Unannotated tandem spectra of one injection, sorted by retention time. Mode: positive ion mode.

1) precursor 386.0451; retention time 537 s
55.9388 / 55
91.0553 / 65
118.0424 / 41
163.9936 / 107
173.9764 / 55
176.9697 / 51
191.9869 / 999
192.9960 / 66
209.9964 / 614
237.9883 / 216

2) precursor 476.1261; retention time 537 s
55.9375 / 100
164.9588 / 99
178.9759 / 205
181.9790 / 129
209.9911 / 195
211.1461 / 166
214.9653 / 127
223.0186 / 115
253.9991 / 581
310.0501 / 152
328.0666 / 174
328.0832 / 139
358.1286 / 272
386.1225 / 999

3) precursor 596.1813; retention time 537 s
160.9671 / 69
161.9779 / 69
175.9884 / 104
178.9784 / 184
191.9861 / 443
209.9968 / 291
237.9951 / 167
358.1359 / 228
386.0444 / 89
386.1263 / 999
414.1266 / 147
431.1214 / 112
432.1352 / 206
596.1852 / 73

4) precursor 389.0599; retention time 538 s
122.9699 / 148
148.9900 / 131
159.0084 / 360
177.0014 / 200
177.0159 / 143
194.9909 / 140
194.9986 / 199
207.0374 / 202
251.9676 / 170
264.8316 / 140
267.0047 / 272
268.0032 / 686
281.0526 / 144
356.0713 / 999

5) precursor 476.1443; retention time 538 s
147.1013 / 254
178.9794 / 311
191.9826 / 332
210.0001 / 999
211.1426 / 608
237.9931 / 370
253.9877 / 294
253.9975 / 444
288.0483 / 204
328.0702 / 595
328.0779 / 307
358.1302 / 340
386.1216 / 548
386.1360 / 294

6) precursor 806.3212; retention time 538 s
147.9591 / 49
358.1408 / 98
370.1378 / 248
386.1111 / 51
386.1317 / 999
414.1242 / 53
414.1443 / 53
432.1306 / 318
552.0719 / 121
596.1590 / 112
596.1711 / 98
596.1965 / 112
640.1417 / 98
806.3207 / 147

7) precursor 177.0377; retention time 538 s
55.9351 / 77
56.9670 / 511
65.0382 / 124
72.9377 / 110
77.0353 / 45
77.0408 / 225
80.0105 / 207
91.0560 / 196
103.0532 / 222
159.0105 / 999

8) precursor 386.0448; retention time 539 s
55.9372 / 54
91.0554 / 39
118.0425 / 52
163.9932 / 80
174.9828 / 39
176.9645 / 74
191.9873 / 999
192.9917 / 35
209.9977 / 551
219.9839 / 33
237.9926 / 173

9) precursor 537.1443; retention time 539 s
159.0116 / 847
177.0215 / 286
187.0062 / 94
205.0168 / 582
251.0126 / 51
281.0565 / 35
307.0638 / 63
325.0764 / 115
335.0577 / 129
353.0690 / 557
371.0809 / 999

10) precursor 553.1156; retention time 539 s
174.9824 / 57
176.9894 / 68
191.9886 / 616
192.9924 / 999
209.9966 / 510
210.9991 / 256
220.9898 / 111
237.9930 / 356
238.9953 / 321
341.0484 / 321
358.0544 / 65
359.0602 / 76
386.0535 / 112
387.0556 / 229

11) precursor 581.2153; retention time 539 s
159.0110 / 648
177.0263 / 230
205.0175 / 324
211.0317 / 142
249.0871 / 140
335.0483 / 155
353.0716 / 618
369.1516 / 281
371.0813 / 999
395.0338 / 390
397.1468 / 142
415.0396 / 363
415.1353 / 244
415.1639 / 345

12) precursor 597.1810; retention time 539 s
178.9766 / 231
191.9879 / 183
209.9957 / 235
236.9541 / 235
238.9951 / 157
282.9586 / 718
283.0771 / 205
358.1222 / 154
371.1187 / 156
386.1260 / 439
387.1276 / 999
410.9973 / 494
431.0084 / 525
431.0313 / 380

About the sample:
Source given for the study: vinegar
MS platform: Agilent 5977B,  TripleTOF5600
Material: commercial vinegar
Dataset: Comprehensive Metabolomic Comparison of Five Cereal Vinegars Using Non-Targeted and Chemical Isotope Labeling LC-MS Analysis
